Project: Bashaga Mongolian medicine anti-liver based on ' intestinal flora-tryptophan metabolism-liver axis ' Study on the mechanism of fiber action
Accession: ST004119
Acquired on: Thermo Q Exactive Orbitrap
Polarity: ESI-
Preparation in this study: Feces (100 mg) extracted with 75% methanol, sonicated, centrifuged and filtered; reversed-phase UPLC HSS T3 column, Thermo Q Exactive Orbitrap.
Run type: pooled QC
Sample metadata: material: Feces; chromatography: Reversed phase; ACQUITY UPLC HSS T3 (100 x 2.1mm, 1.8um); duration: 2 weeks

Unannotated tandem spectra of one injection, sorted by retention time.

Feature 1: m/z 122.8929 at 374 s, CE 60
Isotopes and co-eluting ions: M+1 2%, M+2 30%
- 54.3589: 67
- 57.9993: 66
- 58.3933: 72
- 58.3961: 82
- 59.1549: 87
- 68.8711: 86
- 80.6622: 89
- 87.8187: 100
- 96.7850: 81
- 109.1264: 85

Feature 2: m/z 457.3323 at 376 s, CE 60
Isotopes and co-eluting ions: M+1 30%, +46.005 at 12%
- 55.6719: 25
- 78.8865: 29
- 80.2380: 25
- 92.3441: 100
- 117.3532: 30
- 126.4016: 29
- 232.5586: 33

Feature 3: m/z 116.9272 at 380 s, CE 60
- 99.9244: 100
- 100.9246: 10
- 116.9271: 12

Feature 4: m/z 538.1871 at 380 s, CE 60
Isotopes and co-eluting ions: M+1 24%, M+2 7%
- 65.9171: 4
- 78.9576: 100
- 96.9587: 9
- 99.9244: 5
- 144.9942: 6

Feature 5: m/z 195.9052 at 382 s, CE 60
- 61.9869: 21
- 103.9188: 100
- 160.8410: 88

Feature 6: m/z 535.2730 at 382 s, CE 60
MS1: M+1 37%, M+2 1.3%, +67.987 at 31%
- 78.9576: 6
- 79.9559: 100
- 83.0485: 26
- 86.0396: 5
- 89.0231: 5
- 95.9507: 48
- 96.9587: 40
- 145.8435: 5
- 163.0060: 9
- 273.1913: 5

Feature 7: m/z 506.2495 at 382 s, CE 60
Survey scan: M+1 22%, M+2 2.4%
- 78.9576: 100
- 224.0722: 12
- 235.9176: 12
- 472.7893: 10

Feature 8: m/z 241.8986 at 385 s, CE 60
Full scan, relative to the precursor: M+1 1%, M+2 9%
- 61.9869: 23
- 103.9188: 100

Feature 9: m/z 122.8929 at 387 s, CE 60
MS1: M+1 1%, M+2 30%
- 54.9841: 51
- 80.8770: 54
- 81.5490: 48
- 84.3881: 64
- 87.6719: 63
- 92.3424: 100
- 107.4006: 62

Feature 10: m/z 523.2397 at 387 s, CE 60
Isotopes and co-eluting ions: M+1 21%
- 52.1565: 14
- 52.4323: 14
- 61.9867: 97
- 78.9575: 98
- 84.1335: 19
- 86.3260: 19
- 92.3442: 100
- 96.9583: 23
- 448.6237: 18

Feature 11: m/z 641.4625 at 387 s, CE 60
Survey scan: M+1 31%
- 72.8854: 71
- 93.9251: 77
- 175.0856: 97
- 246.9543: 83
- 417.4727: 88
- 457.7695: 100

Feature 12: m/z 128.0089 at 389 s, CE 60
- 50.9197: 92
- 52.0010: 89
- 67.0567: 100
- 79.0170: 92
- 95.9986: 98

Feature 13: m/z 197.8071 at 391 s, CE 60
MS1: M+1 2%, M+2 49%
- 61.9867: 7
- 160.8409: 40
- 162.8381: 100
- 197.8079: 2

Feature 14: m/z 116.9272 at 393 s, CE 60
- 99.9244: 100
- 100.9245: 12
- 116.9273: 13

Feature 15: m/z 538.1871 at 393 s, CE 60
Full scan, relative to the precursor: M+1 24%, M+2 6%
- 56.0828: 2
- 62.9627: 4
- 78.9576: 100
- 86.9175: 2
- 96.9588: 4
- 99.9248: 3
- 134.1209: 3
- 142.8811: 3
- 203.1132: 2
- 241.2159: 3
- 248.7424: 3
- 377.9530: 3
- 474.9097: 3

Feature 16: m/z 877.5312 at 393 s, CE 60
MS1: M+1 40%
- 78.9576: 100
- 148.9215: 3
- 241.2159: 3
- 249.1365: 3
- 421.1996: 4

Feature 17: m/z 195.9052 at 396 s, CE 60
- 61.9869: 15
- 103.9188: 76
- 158.8452: 3
- 160.8410: 100

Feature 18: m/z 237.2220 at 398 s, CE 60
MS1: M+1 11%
- 55.1657: 48
- 58.5141: 49
- 59.6660: 54
- 61.4937: 53
- 92.3441: 100
- 102.0769: 62
- 104.5895: 55
- 116.3399: 55
- 223.8385: 62

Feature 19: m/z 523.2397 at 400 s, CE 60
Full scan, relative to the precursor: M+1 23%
- 61.9869: 28
- 78.9578: 32
- 96.9586: 100
- 160.9192: 23
- 166.8065: 20
- 181.7846: 22
- 253.0521: 31

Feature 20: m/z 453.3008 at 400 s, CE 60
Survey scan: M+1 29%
- 66.0348: 82
- 88.1317: 100
- 127.8777: 79
- 133.5059: 81
- 196.4813: 92
- 207.6751: 82
- 229.2166: 84

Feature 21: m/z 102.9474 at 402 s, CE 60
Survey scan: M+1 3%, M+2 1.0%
- 52.1993: 79
- 54.4259: 86
- 55.1310: 80
- 56.2024: 79
- 61.9064: 100
- 66.4779: 89
- 75.4163: 90
- 82.3078: 90
- 84.3198: 83
- 87.9243: 100
- 93.7468: 98

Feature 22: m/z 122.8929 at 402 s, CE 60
- 54.9307: 95
- 63.5836: 97
- 75.4752: 88
- 78.5483: 85
- 92.2702: 100

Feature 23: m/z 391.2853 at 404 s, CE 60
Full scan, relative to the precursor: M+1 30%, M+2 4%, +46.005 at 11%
- 57.0330: 33
- 69.0331: 100
- 123.0810: 18
- 210.0827: 17
- 343.2634: 69
- 345.2801: 25
- 391.2850: 98

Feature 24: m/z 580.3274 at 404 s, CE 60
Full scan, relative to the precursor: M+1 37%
- 61.9869: 5
- 116.0493: 100
- 119.8878: 4
- 131.0364: 20
- 144.0441: 64
- 146.0600: 23
- 219.1501: 5
- 254.0915: 5
- 269.9916: 5
- 503.8716: 5
- 528.7478: 4

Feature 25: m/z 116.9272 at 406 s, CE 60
- 99.9244: 100
- 100.9245: 11
- 116.9272: 14

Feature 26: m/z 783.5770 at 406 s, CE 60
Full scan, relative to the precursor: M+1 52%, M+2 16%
- 57.0328: 21
- 69.0331: 70
- 122.1520: 19
- 228.0842: 19
- 343.2608: 28
- 345.2802: 23
- 391.2850: 100
- 510.4093: 20
- 630.6710: 19

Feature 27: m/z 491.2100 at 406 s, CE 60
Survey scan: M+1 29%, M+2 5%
- 87.9235: 7
- 99.9245: 100
- 103.9188: 16
- 115.9196: 14
- 116.9271: 85
- 302.9179: 7

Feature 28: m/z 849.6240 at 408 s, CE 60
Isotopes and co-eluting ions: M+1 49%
- 66.1649: 46
- 76.1399: 48
- 80.1380: 44
- 92.3445: 100
- 166.4130: 55
- 317.1272: 52
- 318.9757: 71

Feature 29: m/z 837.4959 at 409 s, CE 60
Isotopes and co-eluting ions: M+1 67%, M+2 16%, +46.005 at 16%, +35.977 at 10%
- 69.9204: 77
- 92.0869: 77
- 122.8938: 69
- 126.0987: 74
- 154.8474: 80
- 166.7915: 76
- 190.0587: 80
- 313.1291: 85
- 574.3610: 100

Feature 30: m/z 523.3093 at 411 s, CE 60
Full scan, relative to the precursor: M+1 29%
- 61.9870: 8
- 79.9559: 36
- 96.9589: 100
- 136.1813: 8
- 446.3224: 9
- 460.7578: 10
- 468.7502: 8
